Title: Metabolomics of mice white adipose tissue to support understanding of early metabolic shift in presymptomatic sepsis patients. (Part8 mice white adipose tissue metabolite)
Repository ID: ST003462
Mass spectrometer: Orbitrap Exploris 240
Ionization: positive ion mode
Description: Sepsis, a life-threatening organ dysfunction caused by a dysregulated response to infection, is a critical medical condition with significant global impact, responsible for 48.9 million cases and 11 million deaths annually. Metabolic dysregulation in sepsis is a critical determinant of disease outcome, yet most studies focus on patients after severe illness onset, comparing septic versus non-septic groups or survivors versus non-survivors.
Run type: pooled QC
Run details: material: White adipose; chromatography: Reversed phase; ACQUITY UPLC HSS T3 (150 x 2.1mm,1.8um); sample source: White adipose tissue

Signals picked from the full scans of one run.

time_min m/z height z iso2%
1.15 196.968 4.0e5 - -
1.15 109.076 3.5e5 - -
1.15 185.071 3.4e5 - -
1.15 69.045 3.1e5 - -
1.15 369.991 3.1e5 - -
1.15 125.000 2.9e5 - -
1.15 422.928 2.9e5 - -
1.15 335.022 2.8e5 - -
1.15 273.969 2.8e5 - -
1.15 275.171 2.6e5 - -
1.15 325.001 1.9e5 - -
1.15 367.139 1.8e5 - -
1.15 304.956 1.0e5 - -
1.15 252.144 9.0e4 - -
1.15 146.982 7.5e4 - -
1.16 175.144 8.6e5 - -
1.16 216.063 7.5e5 - -
1.16 290.100 2.5e5 - -
1.16 218.150 2.3e5 - -
1.16 92.016 2.3e5 - -
1.16 362.009 1.6e5 - -
1.16 119.959 1.4e5 - -
1.16 283.998 1.4e5 - -
1.16 243.109 7.2e4 - -
1.17 248.160 7.0e4 - -
1.18 189.980 1.1e5 - -
1.18 148.097 1.0e5 - -
1.19 102.091 4.9e5 - -
1.19 101.071 4.8e5 - -
1.19 169.058 3.8e5 - -
1.19 326.109 2.1e5 - -
1.19 247.001 1.9e5 - -
1.19 290.087 1.7e5 - -
1.20 132.066 1.8e5 - -
1.21 102.055 5.6e5 - -
1.21 357.027 2.4e5 - -
1.21 247.058 2.4e5 - -
1.21 348.006 2.3e5 - -
1.21 76.076 1.8e5 - -
1.21 158.092 1.3e5 - -
1.21 176.116 9.6e4 - -
1.21 166.064 8.7e4 - -
1.21 178.108 7.5e4 - -
1.21 107.086 7.4e4 - -
1.23 125.001 7.2e5 - -
1.23 446.159 5.6e5 - -
1.23 358.035 5.5e5 - -
1.23 198.124 3.7e5 - -
1.23 285.070 3.5e5 - -
1.23 140.143 3.1e5 - -
1.23 124.998 2.6e5 - -
1.23 135.081 2.5e5 - -
1.23 247.986 1.9e5 - -
1.23 71.073 1.8e5 - -
1.23 98.985 1.3e5 - -
1.23 163.060 1.2e5 - -
1.23 145.050 9.1e4 - -
1.23 75.969 8.4e4 - -
1.24 104.071 7.1e5 - -
1.24 198.097 5.9e5 - -
1.24 180.087 3.3e5 - -
1.24 106.086 2.4e5 - -
1.24 118.943 1.9e5 - -
1.24 85.028 1.2e5 - -
1.25 203.053 7.2e5 - -
1.25 160.097 3.0e5 - -
1.26 148.114 4.0e5 - -
1.26 160.964 1.0e5 - -
1.26 121.954 7.7e4 - -
1.27 122.027 1.7e5 - -
1.27 227.114 1.4e5 - -
1.27 219.027 9.4e4 - -
1.28 140.068 1.8e5 - -
1.28 90.091 1.0e5 - -
1.29 156.042 9.1e4 - -
1.29 505.830 8.5e4 - -
1.29 282.883 7.4e4 - -
1.29 72.081 7.1e4 - -
1.30 159.076 2.3e5 - -
1.30 119.959 1.7e5 - -
1.31 241.130 7.5e5 - -
1.31 73.969 3.2e5 - -
1.31 176.103 1.9e5 - -
1.31 104.094 8.1e4 - -
1.32 168.087 4.1e5 - -
1.32 146.081 1.6e5 - -
1.34 144.066 2.3e5 - -
1.34 164.128 2.0e5 - -
1.34 150.076 1.7e5 - -
1.34 132.102 1.5e5 - -
1.34 133.050 1.4e5 - -
1.34 264.873 9.8e4 - -
1.34 148.097 7.8e4 - -
1.34 132.066 7.0e4 - -
1.35 138.055 5.6e5 - -
1.35 168.066 4.6e5 - -
1.35 260.053 3.9e5 - -
1.35 222.097 3.2e5 - -
1.35 218.114 2.1e5 - -
1.35 126.055 2.0e5 - -
1.35 177.087 9.3e4 - -
1.36 104.071 5.5e5 - -
1.37 87.044 4.7e5 - -
1.37 86.060 2.4e5 - -
1.37 74.096 2.2e5 - -
1.37 181.033 1.9e5 - -
1.37 144.102 1.5e5 - -
1.38 115.037 8.6e5 - -
1.38 192.979 6.8e5 - -
1.39 193.151 4.4e5 - -
1.39 203.086 4.2e5 - -
1.39 68.130 3.1e5 - -
1.39 66.116 3.0e5 - -
1.39 68.129 2.1e5 - -
1.39 118.943 2.0e5 - -
1.39 288.248 2.0e5 - -
1.39 114.055 1.9e5 - -
1.39 66.115 1.5e5 - -
1.40 85.028 8.3e5 - -
1.40 111.148 7.5e5 - -
1.40 89.964 6.5e5 - -
1.40 163.110 6.1e5 - -
1.40 158.962 1.4e5 - -
1.41 88.076 5.7e5 - -
1.41 188.176 3.7e5 - -
1.43 145.134 8.4e4 - -
1.44 76.076 8.7e5 - -
1.44 247.042 7.4e5 1 -
1.44 80.049 3.9e5 - -
1.44 224.076 2.7e5 - -
1.44 189.039 1.9e5 - -
1.44 242.087 1.6e5 - -
1.44 263.016 1.4e5 - -
1.44 235.092 1.1e5 - -
1.44 146.165 8.8e4 - -
1.45 114.091 2.7e5 - -
1.45 182.102 1.3e5 - -
1.46 360.150 2.6e5 1 -
1.46 325.113 1.3e5 - -
1.46 365.105 1.1e5 - -
1.46 278.128 1.0e5 - -
1.47 168.066 4.7e5 1 -
1.47 144.066 3.8e5 1 -
1.47 162.076 2.8e5 - -
1.47 126.055 2.5e5 - -
1.47 260.053 2.3e5 - -
1.47 215.995 2.2e5 - -
1.47 465.169 2.0e5 - -
1.47 184.073 1.6e5 - -
1.47 161.092 1.4e5 - -
1.47 252.144 1.2e5 - -
1.49 120.066 2.5e5 - -
1.50 173.042 3.2e5 - -
1.50 191.103 2.8e5 - -
1.50 189.135 2.6e5 - -
1.50 168.087 1.5e5 - -
1.50 150.076 7.4e4 - -
1.52 176.128 7.7e5 - -
1.53 224.113 3.4e5 - -
1.53 111.055 3.0e5 - -
1.53 154.059 8.9e4 - -
1.54 192.123 7.7e4 - -
1.55 332.147 7.7e5 - -
1.55 189.135 7.0e5 - -
1.55 162.956 6.4e5 - -
1.55 147.076 3.8e5 - -
1.55 73.969 3.6e5 - -
1.55 134.027 3.2e5 - -
1.55 232.002 2.8e5 - -
1.55 252.144 2.6e5 - -
1.55 134.961 2.1e5 - -
1.55 163.940 1.9e5 - -
1.55 177.956 1.7e5 - -
1.55 102.055 1.5e5 - -
1.55 72.961 1.3e5 - -
1.55 88.022 1.2e5 - -
1.55 112.050 1.0e5 - -
1.55 136.048 9.4e4 - -
1.55 249.156 9.1e4 - -
1.55 322.879 8.2e4 - -
1.55 87.055 8.1e4 - -
1.55 252.897 7.8e4 - -
1.55 175.988 7.2e4 - -
1.56 100.076 2.5e5 - -
1.56 191.103 2.4e5 - -
1.56 143.082 2.3e5 - -
1.56 87.044 2.1e5 - -
1.56 246.181 2.1e5 - -
1.56 201.087 1.9e5 - -
1.56 172.992 1.8e5 - -
1.56 119.959 1.5e5 - -
1.56 249.108 1.3e5 - -
1.56 148.060 1.1e5 - -
1.56 188.128 8.1e4 - -
1.56 127.050 7.2e4 - -
1.57 260.197 1.8e5 - -
1.58 215.016 3.8e5 1 -
1.58 230.990 1.0e5 - -
1.58 169.097 8.6e4 - -
1.61 521.106 1.9e5 - -
